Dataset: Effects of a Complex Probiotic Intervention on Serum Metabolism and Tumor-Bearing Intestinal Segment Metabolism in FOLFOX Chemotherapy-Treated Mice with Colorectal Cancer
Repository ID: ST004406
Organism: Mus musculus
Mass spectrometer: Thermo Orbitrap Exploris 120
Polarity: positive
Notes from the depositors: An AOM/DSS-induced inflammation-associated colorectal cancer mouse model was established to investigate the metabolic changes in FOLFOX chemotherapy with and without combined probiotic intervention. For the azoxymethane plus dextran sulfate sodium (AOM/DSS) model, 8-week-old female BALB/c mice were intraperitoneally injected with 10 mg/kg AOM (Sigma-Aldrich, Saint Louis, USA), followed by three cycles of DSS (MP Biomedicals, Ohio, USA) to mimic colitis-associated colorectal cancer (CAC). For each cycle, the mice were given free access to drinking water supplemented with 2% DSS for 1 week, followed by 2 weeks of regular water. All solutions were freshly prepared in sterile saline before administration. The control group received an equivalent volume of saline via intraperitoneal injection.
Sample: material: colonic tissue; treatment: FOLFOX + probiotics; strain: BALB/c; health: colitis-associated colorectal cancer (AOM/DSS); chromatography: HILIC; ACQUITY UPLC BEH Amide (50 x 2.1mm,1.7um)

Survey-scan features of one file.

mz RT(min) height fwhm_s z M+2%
257.113 1.18 7.0e5 7 - -
218.081 1.19 4.6e5 7 - -
361.991 1.19 3.0e5 6 - -
174.185 1.19 2.4e5 3 - -
529.338 1.20 1.0e6 5 1 -
1190.095 1.20 5.1e5 10 - -
260.053 1.20 4.7e5 11 - -
512.467 1.20 2.8e5 7 1 -
210.134 1.21 7.5e5 8 - -
110.035 1.21 5.2e5 8 - -
168.051 1.21 3.9e5 4 - -
200.078 1.21 3.9e5 5 - -
251.101 1.21 3.7e5 5 - -
196.984 1.21 3.4e5 5 - -
181.009 1.21 3.2e5 11 - -
128.071 1.21 2.8e5 8 - -
212.958 1.21 2.6e5 6 - -
119.035 1.22 1.6e6 4 1 -
311.040 1.22 6.8e5 5 - -
227.125 1.22 5.5e5 5 - -
510.451 1.22 4.6e5 16 1 -
817.075 1.22 2.7e5 9 - -
160.061 1.22 2.6e5 9 - -
115.063 1.23 7.4e5 5 - -
154.072 1.23 5.7e5 6 - -
137.051 1.24 2.9e6 8 - -
404.142 1.24 1.8e6 6 1 -
1192.092 1.24 8.3e5 9 1 -
137.087 1.24 8.3e5 3 - -
652.338 1.24 7.2e5 5 1 18
137.036 1.25 1.8e6 7 - -
137.058 1.25 9.7e5 10 - -
139.053 1.25 6.0e5 8 - -
137.032 1.25 5.0e5 11 - -
227.970 1.25 3.5e5 7 - -
1198.083 1.28 5.4e5 9 - -
874.073 1.28 5.1e5 6 - -
286.080 1.28 4.0e5 3 - -
137.024 1.28 3.6e5 7 - -
876.070 1.28 3.2e5 14 1 -
137.072 1.28 3.1e5 17 - -
1194.089 1.29 8.0e5 10 1 94
180.032 1.31 1.8e6 3 - -
256.085 1.31 4.8e5 3 - -
735.993 1.32 7.5e5 3 - -
731.999 1.32 5.9e5 3 - -
79.008 1.32 5.7e5 7 - -
739.101 1.32 5.7e5 3 - -
737.990 1.32 5.1e5 3 - -
743.095 1.32 5.1e5 3 - -
720.019 1.32 3.8e5 2 - -
730.001 1.32 3.5e5 2 - -
745.094 1.32 2.9e5 2 - -
323.109 1.32 2.8e5 3 - -
331.205 1.33 2.3e6 3 1 -
248.124 1.33 1.1e6 9 - -
218.113 1.33 8.4e5 4 - -
177.000 1.33 7.1e5 5 - -
258.108 1.33 6.9e5 5 - -
504.404 1.33 6.0e5 7 1 -
241.129 1.33 4.6e5 4 - -
256.069 1.33 3.6e5 3 - -
415.208 1.33 3.5e5 3 - -
394.146 1.33 3.2e5 4 - -
156.984 1.33 2.8e5 17 - -
572.334 1.33 2.6e5 14 - -
824.554 1.33 2.6e5 4 - -
482.421 1.34 2.9e6 8 1 -
776.557 1.34 4.0e5 21 - -
240.095 1.34 3.3e5 5 - -
170.092 1.34 3.2e5 19 - -
220.096 1.34 3.0e5 4 - -
218.081 1.34 2.7e5 10 - -
352.165 1.34 2.6e5 5 - -
674.320 1.35 6.1e5 4 1 -
466.389 1.35 5.2e5 25 - -
484.436 1.35 4.7e5 10 1 -
127.123 1.35 4.0e5 15 - -
510.355 1.35 3.8e5 6 - -
222.097 1.35 3.2e5 12 - -
508.436 1.35 3.0e5 15 - -
480.277 1.36 2.0e6 5 1 -
538.281 1.36 1.5e6 5 1 -
554.255 1.36 1.4e6 5 1 -
561.357 1.36 1.4e6 5 1 -
498.288 1.36 1.3e6 5 1 -
609.295 1.36 4.0e5 8 1 -
792.592 1.36 3.4e5 12 - -
554.287 1.36 3.3e5 8 - -
716.299 1.36 2.9e5 4 - -
690.292 1.36 2.7e5 3 - -
462.268 1.36 2.6e5 5 - -
448.326 1.36 2.6e5 3 - -
516.299 1.38 2.6e6 5 1 -
464.283 1.38 1.0e6 5 1 -
770.605 1.38 5.3e5 13 - -
343.295 1.38 5.3e5 7 - -
529.338 1.38 4.9e5 7 - -
508.339 1.38 4.0e5 7 - -
763.599 1.38 4.0e5 16 - -
718.575 1.38 3.1e5 13 - -
576.237 1.38 3.0e5 4 - -
772.622 1.38 2.6e5 13 - -
258.145 1.39 2.4e6 9 1 -
480.404 1.39 2.4e6 9 1 -
746.605 1.39 1.7e6 15 1 9
732.553 1.39 1.4e6 15 1 -
809.588 1.39 1.2e6 12 - -
789.619 1.39 1.2e6 17 1 -
834.600 1.39 1.1e6 9 - -
744.590 1.39 1.1e6 13 1 -
478.389 1.39 7.9e5 11 - -
128.143 1.39 6.8e5 7 - -
768.590 1.39 6.0e5 9 1 -
767.578 1.39 5.5e5 9 - -
742.574 1.39 5.4e5 13 1 -
836.614 1.39 4.5e5 13 - -
84.510 1.39 4.0e5 16 - -
84.286 1.39 3.7e5 16 - -
838.631 1.39 3.4e5 23 - -
1029.573 1.39 3.2e5 4 1 -
597.292 1.39 2.7e5 6 - -
611.267 1.39 2.4e5 3 - -
790.574 1.39 2.4e5 10 1 -
548.334 1.39 2.4e5 10 - -
536.265 1.40 2.3e6 5 1 -
559.341 1.40 2.0e6 5 1 -
530.287 1.40 8.5e5 9 - -
416.300 1.40 8.2e5 6 1 -
794.605 1.40 7.6e5 10 1 -
496.272 1.40 6.7e5 5 1 -
330.112 1.40 4.4e5 5 - -
672.304 1.40 4.2e5 6 1 -
757.556 1.40 3.3e5 19 - -
464.373 1.40 3.2e5 9 - -
257.113 1.40 3.0e5 9 - -
706.538 1.40 2.9e5 15 - -
581.323 1.40 2.5e5 7 - -
162.058 1.40 2.4e5 4 - -
392.316 1.40 2.4e5 7 - -
552.239 1.41 2.4e6 5 1 -
574.220 1.41 4.2e5 5 - -
563.266 1.41 4.1e5 7 1 -
796.581 1.41 3.4e5 25 - -
127.073 1.41 2.7e5 7 - -
1003.559 1.41 2.6e5 4 - -
771.609 1.41 2.5e5 11 - -
226.082 1.42 2.1e6 7 1 -
472.342 1.42 1.8e6 10 1 -
806.569 1.42 1.7e6 15 - -
752.558 1.42 1.1e6 20 - -
474.358 1.42 8.1e5 12 1 -
482.324 1.42 7.4e5 7 1 -
253.093 1.42 6.0e5 7 - -
832.583 1.42 5.8e5 15 1 -
702.541 1.42 5.5e5 17 - -
622.407 1.42 5.3e5 13 - -
297.127 1.42 5.0e5 4 - -
362.121 1.42 4.0e5 6 - -
438.358 1.42 3.0e5 11 - -
479.392 1.42 2.9e5 9 - -
558.247 1.42 2.7e5 5 - -
748.528 1.43 9.7e5 18 - -
725.529 1.43 8.5e5 17 1 21
337.085 1.43 7.5e5 9 1 -
269.095 1.43 5.2e5 9 - -
409.198 1.43 3.9e5 11 - -
403.291 1.43 3.9e5 5 - -
804.552 1.43 3.6e5 16 1 -
358.233 1.43 3.1e5 6 - -
440.373 1.44 1.5e6 13 1 -
442.389 1.44 1.4e6 12 1 -
291.049 1.44 1.3e6 6 1 -
275.075 1.44 7.6e5 6 - -
257.124 1.44 6.8e5 7 - -
302.088 1.44 6.6e5 21 - -
289.139 1.44 4.0e5 9 - -
149.071 1.44 3.7e5 32 - -
296.101 1.44 3.0e5 7 - -
393.224 1.44 2.8e5 7 - -
317.189 1.44 2.7e5 5 - -
190.050 1.45 3.1e6 4 1 -
334.100 1.45 8.5e5 4 1 -
753.561 1.45 5.1e5 17 - -
185.071 1.45 4.6e5 5 - -
156.040 1.45 4.3e5 5 - -
289.150 1.45 3.5e5 6 - -
426.327 1.45 3.3e5 11 - -
848.557 1.45 3.1e5 8 - -
454.273 1.45 3.0e5 4 - -
470.325 1.46 4.4e5 10 1 -
774.542 1.46 4.3e5 19 - -
346.119 1.46 3.4e5 13 - -
361.991 1.46 3.2e5 5 - -
323.069 1.46 2.8e5 5 - -
75.055 1.46 2.7e5 12 - -
369.116 1.47 5.6e5 6 - -
331.161 1.47 4.9e5 7 - -
749.531 1.47 4.8e5 17 - -
353.143 1.47 4.2e5 7 - -
